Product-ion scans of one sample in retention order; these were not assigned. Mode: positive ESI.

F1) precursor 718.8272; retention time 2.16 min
70.0131,13; 129.0270,14; 171.0443,14; 244.1067,90; 268.1071,12; 399.6615,13; 414.1889,73; 448.1942,19; 448.6953,12; 511.2455,73; 512.2390,25; 512.7286,12; 533.2304,21; 533.7343,19; 628.2673,23; 654.7964,100; 655.2983,70; 655.7982,30; 681.3220,87; 682.3296,20; 709.8186,12; 718.8245,57

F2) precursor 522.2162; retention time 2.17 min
70.0136,2; 86.0122,23; 120.0406,15; 125.0303,2; 130.0098,3; 143.0450,19; 148.0255,7; 159.0445,2; 170.0135,2; 171.0448,37; 172.0479,3; 177.0715,17; 178.0740,3; 187.0396,2; 189.0582,5; 205.0542,17; 272.1027,3; 300.1015,4; 318.1138,100; 319.1189,17; 420.1434,3; 519.2125,3

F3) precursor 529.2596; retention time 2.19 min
70.0131,32; 86.0128,39; 127.0475,54; 141.0665,21; 143.0461,27; 143.0823,13; 155.0480,100; 159.0434,15; 169.0646,21; 171.0449,49; 189.0552,15; 198.0984,18; 201.0956,64; 202.1003,18; 226.0941,63; 229.0938,21; 244.1059,88; 245.1076,19; 301.1340,64; 312.1489,16; 361.1617,15; 446.7289,20

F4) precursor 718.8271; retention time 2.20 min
70.0129,20; 169.0647,17; 171.0450,17; 244.1067,100; 339.1538,14; 414.1891,79; 415.1935,18; 448.1945,38; 448.6956,15; 511.2495,76; 512.2386,27; 533.2289,17; 597.2679,17; 617.2805,15; 628.2709,24; 645.7898,15; 654.7988,71; 655.2990,65; 655.7969,25; 681.3221,76; 682.3270,28; 718.8286,74

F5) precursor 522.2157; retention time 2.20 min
86.0121,26; 120.0403,15; 121.0440,2; 129.0636,2; 130.0114,2; 143.0457,22; 148.0252,5; 170.0144,1; 171.0448,35; 172.0456,3; 177.0719,17; 178.0738,2; 187.0398,1; 189.0576,3; 205.0550,19; 206.0568,2; 300.1044,5; 318.1143,100; 319.1178,15; 320.1173,2; 420.1432,2; 465.1907,1

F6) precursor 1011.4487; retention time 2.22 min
244.1067,13; 339.1525,5; 454.1906,10; 467.2188,14; 468.2145,4; 545.2163,11; 582.2538,7; 583.2524,4; 639.2762,5; 640.2608,17; 750.3071,4; 768.3173,35; 769.3224,11; 770.3227,7; 786.3330,7; 787.3459,4; 883.3860,44; 884.3888,15; 885.3841,6; 993.4353,4; 1008.4832,5; 1011.4474,100

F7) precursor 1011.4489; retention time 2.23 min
244.1064,16; 318.1126,11; 398.1958,4; 454.1881,12; 467.2180,9; 468.2229,5; 543.1961,4; 545.2167,9; 639.2762,6; 640.2598,11; 750.3167,4; 768.3201,47; 769.3275,17; 770.3315,6; 786.3248,7; 883.3851,38; 884.3877,19; 885.3839,5; 940.4127,5; 993.4272,5; 1008.4819,5; 1011.4484,100

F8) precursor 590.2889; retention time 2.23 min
70.0124,32; 127.0482,44; 155.0472,64; 171.0436,31; 199.0820,36; 226.0956,40; 227.0803,60; 242.0896,51; 244.1056,30; 259.1203,30; 284.1043,40; 318.1139,76; 414.2272,28; 415.1731,38; 509.2516,35; 511.2811,50; 517.7652,40; 518.2594,100; 518.7579,41; 568.3110,32; 587.2751,27; 590.2911,44

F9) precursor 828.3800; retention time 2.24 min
169.1021,17; 171.0467,9; 217.0918,19; 254.1292,15; 274.1194,23; 318.1133,16; 341.1698,12; 359.1093,12; 369.1656,11; 413.1568,10; 470.2545,45; 471.2556,12; 480.2051,11; 527.2421,19; 528.2413,9; 537.2260,19; 555.2389,35; 556.2443,13; 612.2605,33; 613.2679,14; 642.3103,15; 828.3812,100

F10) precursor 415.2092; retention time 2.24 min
70.0127,31; 86.0114,12; 86.0472,12; 102.0100,10; 110.0302,8; 116.0360,6; 124.0033,6; 127.0462,7; 129.0251,6; 129.0621,23; 141.0317,15; 143.0794,7; 152.0103,21; 155.0473,9; 156.0431,9; 157.0741,8; 159.0430,32; 171.0447,9; 229.1305,100; 230.1325,15; 245.0914,7; 283.1221,7

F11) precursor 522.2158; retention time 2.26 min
86.0119,26; 87.0157,1; 120.0400,19; 121.0427,2; 130.0108,1; 143.0450,22; 144.0486,2; 148.0249,6; 170.0127,2; 171.0449,33; 172.0482,4; 177.0710,21; 178.0757,3; 187.0416,4; 189.0579,2; 205.0555,20; 206.0588,2; 272.1053,1; 300.1024,4; 318.1143,100; 319.1177,15; 320.1184,2

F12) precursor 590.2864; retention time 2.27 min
70.0133,28; 127.0475,22; 145.0257,18; 155.0478,40; 199.0803,39; 227.0779,58; 242.0929,34; 284.1061,50; 325.1357,20; 343.1470,24; 371.1432,27; 410.1576,20; 414.2256,25; 428.1708,22; 509.2464,24; 511.2829,47; 518.2576,100; 518.7596,63; 519.2599,23; 546.7683,19; 568.3096,40; 590.2870,40

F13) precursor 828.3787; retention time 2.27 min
155.0467,9; 169.1010,15; 197.0994,9; 217.0912,14; 254.1295,10; 274.1220,17; 318.1132,14; 341.1667,9; 369.1654,10; 426.1909,10; 470.2556,36; 471.2552,8; 527.2427,19; 537.2289,10; 555.2386,41; 556.2430,11; 594.2544,8; 612.2647,28; 613.2626,8; 642.3118,9; 810.3691,7; 828.3781,100

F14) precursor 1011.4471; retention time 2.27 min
155.0482,5; 226.0955,7; 244.1065,16; 318.1133,22; 339.1519,5; 454.1861,9; 467.2190,10; 544.2014,8; 545.2162,7; 582.2479,7; 640.2604,17; 641.2573,5; 750.3052,12; 768.3190,56; 769.3259,22; 770.3179,5; 786.3239,9; 883.3865,36; 884.3886,20; 993.4407,8; 1009.4717,4; 1011.4485,100

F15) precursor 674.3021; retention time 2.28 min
70.0129,18; 127.0475,36; 155.0469,69; 171.0438,30; 187.0409,16; 189.0585,19; 199.0809,23; 227.0793,41; 274.0844,23; 284.1049,71; 286.1182,19; 302.1525,40; 318.1142,78; 341.1324,25; 383.1823,21; 401.1918,76; 458.2175,100; 459.2220,23; 482.1822,19; 500.1942,21; 557.2206,18; 674.3022,80

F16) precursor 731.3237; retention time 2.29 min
155.0473,27; 199.0800,15; 203.0757,16; 227.0783,41; 284.1053,52; 286.1209,16; 318.1141,31; 331.1098,18; 341.1316,16; 373.1599,42; 383.1804,15; 401.1928,98; 402.1964,20; 440.2078,12; 458.2178,66; 459.2228,14; 539.2056,18; 557.2195,27; 587.2673,19; 614.2415,16; 713.3115,16; 731.3255,100

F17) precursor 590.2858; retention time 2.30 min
70.0135,24; 127.0473,30; 155.0473,42; 187.0418,18; 199.0790,53; 227.0784,67; 242.0916,62; 284.1068,57; 325.1361,18; 343.1486,27; 353.1317,19; 371.1444,34; 410.1550,26; 414.2268,26; 428.1681,21; 509.2460,22; 511.2854,54; 518.2571,100; 518.7563,56; 519.2596,24; 568.3054,42; 590.2847,31

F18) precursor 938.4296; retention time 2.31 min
171.0436,9; 189.0582,7; 268.1080,6; 300.1025,4; 318.1140,25; 373.1600,6; 438.1917,9; 442.2224,4; 454.1963,7; 455.1843,5; 485.2266,8; 511.2465,5; 582.2860,33; 583.2900,16; 606.2808,7; 624.2559,5; 639.3211,6; 731.3246,7; 752.3586,81; 753.3638,35; 754.3680,13; 938.4304,100

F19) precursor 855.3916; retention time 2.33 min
155.0470,12; 226.0926,10; 283.1209,6; 288.1007,44; 343.1465,8; 345.1278,37; 346.1274,6; 483.2502,7; 511.2477,23; 512.2480,9; 513.2271,48; 514.2289,13; 540.2786,7; 550.2598,8; 568.2702,34; 569.2686,13; 570.2504,52; 571.2545,12; 669.3217,20; 670.3229,6; 837.3805,6; 855.3914,100

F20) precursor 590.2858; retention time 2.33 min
70.0126,15; 127.0465,25; 129.0634,17; 143.0450,20; 143.0813,15; 155.0466,31; 159.0413,17; 171.0440,48; 189.0571,20; 199.0807,19; 228.1076,15; 242.0921,58; 284.1051,22; 313.1367,33; 318.1133,16; 371.1443,16; 388.1724,100; 389.1733,22; 414.2264,17; 511.2833,19; 518.2562,39; 518.7587,18

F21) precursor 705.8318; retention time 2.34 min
70.0129,27; 127.0467,22; 129.0653,18; 143.0450,17; 155.0477,40; 171.0445,28; 187.0791,29; 189.0571,65; 244.1047,20; 260.1056,16; 268.1120,24; 286.1218,100; 287.1229,18; 288.0985,21; 288.1391,19; 300.1044,19; 318.1084,18; 343.1483,23; 454.1854,15; 644.2921,27; 703.3022,14; 703.8274,24

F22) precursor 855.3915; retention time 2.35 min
155.0481,17; 226.0939,11; 283.1222,8; 288.1019,45; 318.1143,6; 343.1489,7; 345.1274,40; 412.1735,7; 483.2484,10; 511.2464,26; 513.2261,54; 514.2283,13; 540.2747,10; 550.2586,8; 568.2715,37; 569.2758,14; 570.2512,53; 571.2510,18; 669.3220,15; 670.3271,8; 837.3779,6; 855.3912,100

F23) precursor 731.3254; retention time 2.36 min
86.0119,10; 155.0473,6; 171.0449,8; 189.0582,100; 190.0615,12; 227.0777,6; 284.1057,9; 300.1015,10; 318.1138,5; 371.1443,5; 373.1620,5; 401.1922,15; 402.1938,4; 458.2180,9; 506.2253,7; 506.7264,5; 539.2048,3; 557.2202,4; 656.8126,4; 728.3316,4; 729.3420,5; 731.3244,15

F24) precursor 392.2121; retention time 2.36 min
70.0122,25; 83.9957,12; 84.0327,16; 86.0492,33; 101.0266,60; 102.0101,18; 115.0448,14; 120.0410,11; 127.0478,11; 129.0273,46; 129.0618,18; 143.0455,14; 143.0818,24; 147.0777,20; 148.9893,26; 155.0478,29; 171.0437,14; 199.0792,10; 200.0763,10; 226.1307,28; 244.1427,100; 301.1675,46

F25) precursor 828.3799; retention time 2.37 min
155.0484,13; 169.1002,14; 171.0443,9; 187.0420,9; 217.0930,21; 254.1301,9; 274.1185,13; 286.1261,9; 288.1012,48; 318.1152,14; 341.1670,15; 413.1581,9; 456.1672,11; 470.2555,34; 509.2303,9; 527.2404,22; 555.2387,47; 556.2421,15; 594.2576,8; 612.2606,35; 613.2675,9; 828.3799,100

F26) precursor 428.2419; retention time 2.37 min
70.0133,14; 72.0277,8; 86.0121,11; 86.0475,9; 102.0105,8; 116.0291,52; 127.0460,19; 129.0628,39; 143.0471,15; 143.0811,7; 155.0471,21; 157.0634,35; 159.0428,13; 171.0442,23; 173.0607,100; 174.0646,9; 203.0758,17; 255.1239,10; 256.1434,8; 270.0886,7; 288.1023,7; 425.2044,10

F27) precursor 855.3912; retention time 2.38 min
127.0473,7; 155.0483,13; 189.0587,8; 226.0940,12; 288.1014,33; 343.1500,7; 345.1271,34; 483.2504,9; 493.2343,8; 511.2470,24; 512.2495,9; 513.2255,49; 514.2293,15; 540.2716,7; 550.2596,7; 568.2707,37; 569.2761,11; 570.2507,55; 571.2540,17; 669.3218,17; 853.4538,7; 855.3925,100

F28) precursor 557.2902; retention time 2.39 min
70.0131,5; 72.0293,5; 127.0477,19; 129.0634,18; 155.0476,32; 156.0498,2; 157.0637,18; 211.1173,2; 214.0930,3; 227.0790,2; 245.0914,100; 246.0939,13; 256.1442,5; 284.1064,6; 285.0920,3; 285.1738,2; 302.1180,60; 303.1206,8; 313.1726,5; 401.1933,14; 402.1966,3; 557.2918,4

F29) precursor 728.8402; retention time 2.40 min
86.0115,8; 155.0458,7; 171.0454,8; 189.0580,100; 300.1021,7; 302.1165,6; 318.1142,8; 369.2014,8; 458.2190,7; 527.2485,5; 555.2385,14; 559.2336,6; 562.7740,7; 584.2726,6; 612.2647,8; 614.2775,6; 635.2986,6; 656.8093,9; 657.3143,14; 726.3627,6; 727.3290,23; 728.8417,7

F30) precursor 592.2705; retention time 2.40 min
70.0135,9; 86.0124,21; 120.0404,15; 127.0464,12; 143.0447,31; 147.0393,13; 155.0487,10; 171.0447,67; 173.0595,10; 177.0723,12; 189.0586,11; 214.0930,18; 218.0877,8; 242.0913,100; 243.0963,11; 285.1375,16; 299.1184,10; 313.1359,38; 318.1147,35; 388.1721,97; 389.1732,17; 446.1982,9

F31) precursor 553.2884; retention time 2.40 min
70.0129,8; 101.0263,10; 127.0472,18; 129.0634,47; 155.0473,36; 157.0637,44; 186.0580,8; 245.0907,100; 256.1443,6; 268.1094,6; 284.1064,5; 285.1398,7; 302.1180,74; 313.1709,8; 334.1653,8; 382.6971,43; 383.1975,18; 383.6998,5; 401.1932,23; 466.2335,6; 466.7317,6; 497.2782,11

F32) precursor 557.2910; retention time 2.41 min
70.0132,8; 72.0292,5; 102.0103,3; 127.0474,24; 129.0636,33; 130.0673,4; 155.0474,38; 157.0636,26; 158.0661,3; 171.0432,4; 245.0909,100; 246.0934,13; 256.1452,6; 284.1053,7; 302.1183,54; 303.1216,11; 313.1689,4; 382.6974,4; 383.1959,6; 401.1935,15; 554.3011,3; 557.2900,4

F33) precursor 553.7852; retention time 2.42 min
70.0134,15; 101.0264,11; 102.0111,10; 127.0471,28; 129.0635,100; 155.0473,43; 157.0634,64; 187.0407,9; 245.0910,88; 266.0927,10; 268.1098,11; 286.1217,16; 302.1179,63; 313.1712,9; 329.1794,11; 334.1666,15; 343.1468,10; 382.6965,86; 383.1968,40; 401.1939,23; 411.2083,12; 497.2796,20

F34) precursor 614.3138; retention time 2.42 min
70.0133,11; 127.0469,24; 129.0626,18; 155.0470,42; 157.0634,20; 187.0415,17; 199.0806,13; 205.0547,10; 227.0788,24; 256.1080,8; 256.1436,11; 260.1038,9; 284.1055,40; 302.1179,100; 303.1217,12; 341.1309,7; 359.1434,68; 360.1474,13; 383.1818,8; 458.2163,29; 459.2212,7; 614.3172,12

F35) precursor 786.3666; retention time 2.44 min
86.0116,15; 155.0473,20; 171.0438,29; 187.0788,35; 242.0906,30; 244.1059,26; 260.1038,53; 286.0869,30; 300.1020,17; 318.1149,22; 357.1267,18; 371.1852,17; 414.1511,31; 456.2040,17; 472.1966,18; 481.2384,15; 499.2448,46; 527.2433,57; 528.2485,19; 543.2417,28; 642.3102,24; 786.3716,100

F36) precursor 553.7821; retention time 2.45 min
70.0129,17; 72.0288,8; 102.0110,13; 127.0470,28; 129.0638,100; 155.0468,48; 157.0636,62; 201.0960,13; 245.0910,82; 268.1106,10; 284.1042,10; 286.1225,16; 302.1181,56; 329.1776,9; 334.1657,20; 336.1062,17; 382.6963,85; 383.1976,39; 383.6971,8; 401.1946,25; 411.2054,11; 497.2792,17

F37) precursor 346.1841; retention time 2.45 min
72.0291,14; 83.9970,7; 86.0488,100; 87.0515,9; 116.0297,10; 118.0457,35; 120.0403,7; 127.0478,16; 141.0647,14; 152.0365,23; 156.0687,21; 169.0663,7; 173.0616,13; 183.0844,12; 187.0784,56; 198.0507,16; 201.0967,64; 215.0793,7; 229.0937,13; 233.0903,21; 247.1103,7; 283.0982,9

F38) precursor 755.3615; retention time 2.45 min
86.0117,4; 127.0462,4; 155.0470,6; 171.0456,19; 187.0793,5; 244.1072,4; 260.1031,5; 268.1100,8; 300.1017,4; 318.1141,12; 381.1658,3; 399.1789,4; 410.2305,5; 415.1740,71; 416.1768,16; 417.1762,3; 438.2256,5; 472.1979,8; 585.2508,100; 586.2527,28; 587.2585,5; 755.3630,16

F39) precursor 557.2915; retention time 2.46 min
70.0131,21; 72.0294,10; 102.0101,9; 127.0470,47; 129.0637,54; 155.0473,59; 157.0628,31; 171.0452,12; 187.0756,8; 193.0689,13; 199.0795,9; 227.0804,11; 245.0914,100; 246.0935,13; 256.1422,9; 268.1074,9; 284.1057,12; 302.1172,57; 303.1233,8; 383.1935,12; 401.1921,8; 554.3047,8

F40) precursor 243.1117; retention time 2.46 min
70.0130,4; 80.9960,3; 83.9960,100; 84.9986,5; 86.0482,75; 87.0515,6; 98.9304,58; 100.9638,6; 116.9450,37; 118.9767,7; 132.0634,25; 134.9593,18; 141.0270,4; 152.9723,17; 156.9984,3; 185.9640,10; 197.1024,6; 200.9482,4; 200.9934,11

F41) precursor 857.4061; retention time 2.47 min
171.0455,2; 185.0633,2; 229.0943,2; 242.0917,2; 286.1211,8; 331.1483,14; 332.1499,3; 355.1474,6; 357.1621,3; 388.1707,3; 412.1747,2; 470.2189,2; 483.2171,3; 501.2258,100; 502.2287,24; 503.2314,5; 527.2455,2; 572.2649,5; 629.2861,3; 839.4037,2; 855.3928,2; 857.4076,22

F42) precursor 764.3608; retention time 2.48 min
86.0122,5; 143.0449,3; 171.0451,8; 187.0793,6; 189.0581,2; 244.1090,3; 260.1038,100; 261.1067,12; 262.1106,3; 286.1209,4; 300.1017,6; 399.1785,3; 506.2260,3; 562.7654,2; 634.7974,2; 683.3202,3; 692.3325,12; 692.8315,7; 693.3353,4; 728.3384,4; 755.3622,2; 764.3616,13

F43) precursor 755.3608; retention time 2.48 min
86.0121,5; 155.0474,8; 171.0452,21; 187.0785,18; 244.1065,8; 268.1096,11; 300.1024,13; 318.1146,14; 379.1499,6; 397.1612,6; 399.1806,6; 410.2301,6; 415.1741,81; 416.1761,18; 436.1747,8; 472.1965,7; 565.2197,5; 585.2509,100; 586.2552,27; 587.2558,6; 644.2870,6; 755.3621,16

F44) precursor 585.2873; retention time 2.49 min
70.0134,3; 86.0116,4; 127.0476,5; 141.0290,3; 143.0452,5; 155.0477,9; 159.0431,7; 171.0448,16; 172.0466,2; 187.0421,5; 229.1309,94; 230.1340,12; 268.1100,5; 286.1222,5; 286.1580,23; 287.1614,4; 353.2074,5; 381.2042,3; 399.2145,100; 400.2173,22; 401.2192,3; 585.2826,2

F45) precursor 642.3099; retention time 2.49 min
70.0121,7; 86.0128,6; 127.0485,9; 129.0631,6; 155.0461,14; 159.0430,10; 171.0442,32; 183.1205,15; 211.1185,12; 229.1321,7; 240.1498,6; 268.1090,11; 286.1582,47; 287.1603,10; 343.1862,10; 353.2050,26; 381.2039,20; 399.2153,9; 456.2383,100; 457.2420,20; 458.2454,7; 642.3081,6

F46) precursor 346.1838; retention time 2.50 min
72.0293,57; 86.0484,92; 87.9918,19; 129.0627,14; 132.0634,70; 141.0650,20; 142.0499,19; 152.0372,16; 166.0541,33; 169.0645,47; 173.0585,11; 183.0835,19; 187.0786,100; 201.0956,99; 202.0990,14; 212.0657,26; 215.0764,31; 229.0927,22; 233.0914,13; 247.1059,53; 269.1016,10; 283.1016,11

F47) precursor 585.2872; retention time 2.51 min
70.0129,4; 86.0122,5; 127.0477,5; 141.0286,3; 143.0455,6; 155.0476,13; 159.0432,6; 171.0453,19; 187.0424,4; 189.0575,4; 229.1307,100; 230.1339,13; 268.1094,7; 286.1224,8; 286.1579,24; 287.1619,4; 318.1150,4; 353.2058,6; 381.2022,3; 399.2141,88; 400.2176,19; 401.2213,3

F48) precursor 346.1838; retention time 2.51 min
70.0131,13; 72.0290,72; 86.0485,77; 87.9917,15; 129.0619,10; 132.0631,71; 138.0538,10; 141.0655,29; 142.0501,17; 143.0820,19; 156.0682,19; 166.0552,31; 169.0662,25; 183.0822,14; 187.0792,63; 201.0961,100; 212.0655,35; 215.0753,18; 229.0939,15; 247.1069,46; 260.0970,17; 283.1008,15

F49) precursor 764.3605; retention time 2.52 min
86.0121,7; 155.0469,10; 171.0444,21; 187.0788,10; 189.0584,10; 244.1073,8; 247.0891,6; 260.1042,100; 261.1068,17; 268.1117,5; 286.1216,14; 300.1014,7; 318.1131,4; 373.2005,5; 388.1721,9; 399.2135,11; 553.2602,10; 562.7677,5; 610.2867,6; 692.3288,13; 692.8290,4; 764.3561,12

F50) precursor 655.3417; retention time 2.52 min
70.0131,7; 143.0818,5; 155.0473,11; 159.0429,5; 169.0656,13; 171.0449,19; 187.0789,15; 226.0945,10; 229.1304,5; 244.1075,9; 268.1090,11; 311.1569,11; 315.1506,43; 316.1556,7; 339.1525,28; 340.1541,7; 357.1648,22; 372.1780,10; 396.1783,11; 485.2305,100; 486.2321,29; 655.3417,7

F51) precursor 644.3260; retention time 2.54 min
157.0632,7; 159.0422,14; 187.0419,36; 189.0581,100; 190.0612,9; 227.1159,8; 228.1113,9; 244.0699,8; 255.1135,28; 258.1237,7; 286.1222,20; 315.1509,9; 343.1482,47; 344.1494,8; 354.1897,15; 357.1650,19; 410.2315,7; 411.2184,9; 428.2423,42; 429.2453,11; 456.2388,37; 457.2420,7

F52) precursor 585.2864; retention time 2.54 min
70.0127,7; 86.0123,14; 86.0482,6; 127.0480,8; 143.0446,13; 143.0819,9; 155.0472,17; 159.0429,8; 171.0451,37; 187.0427,6; 189.0576,8; 205.0560,6; 229.1311,100; 230.1332,15; 268.1080,9; 286.1217,9; 286.1577,25; 318.1144,55; 319.1186,7; 399.2140,86; 400.2180,22; 509.2312,9

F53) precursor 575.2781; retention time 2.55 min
70.0125,29; 127.0470,19; 143.0813,43; 155.0477,40; 171.0448,63; 215.1134,36; 226.0948,22; 268.1097,24; 284.1058,34; 285.1358,28; 301.1340,36; 302.1188,42; 339.1516,40; 396.1775,30; 438.1937,21; 454.1846,18; 471.2134,71; 472.1999,62; 473.2014,27; 481.2326,24; 509.2308,100; 510.2331,43

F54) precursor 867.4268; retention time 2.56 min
127.0475,18; 155.0467,30; 157.0624,13; 171.0461,17; 242.0904,14; 244.1059,23; 260.1055,13; 266.0998,14; 268.1092,21; 325.1370,16; 331.1470,44; 388.1723,42; 399.2166,15; 414.1887,38; 511.2492,94; 512.2493,33; 567.2825,13; 568.2659,32; 569.2785,14; 624.2973,16; 865.3748,16; 867.4294,100

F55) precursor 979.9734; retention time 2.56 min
244.1071,30; 414.1909,21; 428.2043,27; 456.2380,18; 511.2485,37; 512.2458,22; 584.2639,14; 616.2570,12; 624.3334,13; 640.3239,13; 644.3234,18; 680.3523,12; 681.3183,14; 726.3511,21; 778.3834,28; 810.3621,16; 835.4030,31; 836.4039,14; 867.3945,12; 977.4297,14; 978.4337,14; 979.9755,100

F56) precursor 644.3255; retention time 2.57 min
86.0124,8; 157.0635,7; 159.0426,11; 171.0812,8; 187.0426,38; 189.0582,100; 190.0610,8; 227.1158,15; 228.1120,9; 244.0686,11; 255.1135,27; 268.1097,7; 286.1214,22; 315.1502,10; 329.1666,8; 343.1484,47; 354.1907,14; 357.1648,18; 428.2432,37; 429.2444,9; 456.2382,31; 457.2419,8

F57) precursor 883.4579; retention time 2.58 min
187.0783,14; 188.0757,9; 242.0909,21; 244.1067,11; 313.1710,14; 341.1687,32; 343.1829,7; 398.1914,9; 428.1717,7; 454.2592,6; 511.2841,6; 527.2421,15; 541.2588,26; 542.2635,10; 584.3027,55; 585.3047,20; 612.3330,10; 640.3311,61; 641.3344,20; 697.3546,26; 698.3601,8; 883.4600,100

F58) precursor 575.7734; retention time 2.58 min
70.0126,16; 127.0481,24; 143.0449,17; 143.0821,35; 155.0473,23; 171.0450,49; 187.0412,14; 227.0787,24; 229.1304,15; 268.1098,18; 284.1066,34; 302.1172,50; 339.1502,18; 359.1468,21; 369.1653,15; 397.1647,28; 438.1925,16; 472.1977,100; 473.2023,28; 481.2351,19; 509.2304,80; 510.2332,22

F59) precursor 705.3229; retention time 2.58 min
86.0121,7; 120.0415,5; 143.0455,8; 171.0451,38; 188.0737,22; 189.0591,5; 260.1032,100; 261.1075,13; 290.1328,17; 299.1169,12; 318.1279,18; 319.1328,4; 375.1520,4; 407.1829,9; 418.1990,19; 419.1995,4; 446.1967,22; 447.2000,7; 493.7097,5; 577.2567,23; 578.2649,11; 705.3237,5

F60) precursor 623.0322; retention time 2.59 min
289.9252,4; 331.9389,9; 351.9462,6; 353.9438,4; 393.9608,14; 413.9677,12; 415.9630,11; 455.9816,14; 457.9755,4; 475.9876,18; 477.9833,29; 540.0027,81; 541.0034,10; 558.0150,29; 623.0320,100

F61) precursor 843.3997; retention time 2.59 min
70.0142,20; 155.0449,19; 169.0642,16; 171.0434,18; 189.0577,19; 244.1083,73; 318.1172,18; 339.1548,20; 414.1910,94; 415.1897,27; 424.2110,34; 511.2462,100; 512.2532,33; 568.2667,25; 608.3032,16; 628.2962,64; 681.3240,29; 778.3786,60; 779.3827,46; 835.4004,40; 836.4010,23; 840.4146,26

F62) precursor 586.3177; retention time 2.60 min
86.0120,15; 86.0493,5; 143.0450,20; 143.0818,14; 147.0415,6; 155.0473,5; 171.0450,100; 171.0815,13; 172.0487,11; 188.0737,13; 229.1329,6; 242.1271,40; 246.1225,5; 270.1253,71; 271.1282,11; 313.1711,9; 341.1682,34; 342.1734,7; 412.2468,11; 416.2051,64; 417.2079,14; 440.2416,8

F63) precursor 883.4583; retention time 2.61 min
155.0476,13; 171.0451,20; 187.0780,30; 242.0890,29; 244.1060,14; 260.1038,16; 313.1705,15; 341.1680,37; 398.1893,14; 428.1685,11; 442.2241,13; 527.2464,16; 541.2596,31; 584.3000,65; 585.2993,19; 612.3303,11; 640.3320,58; 641.3352,26; 697.3514,27; 698.3542,12; 880.4078,14; 883.4583,100

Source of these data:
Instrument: impact HD
Run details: run type: medium control; extract: water; medium: DSMZ medium 514; setting: growth temperature 28 C
Data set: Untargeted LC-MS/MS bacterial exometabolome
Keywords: Natural products
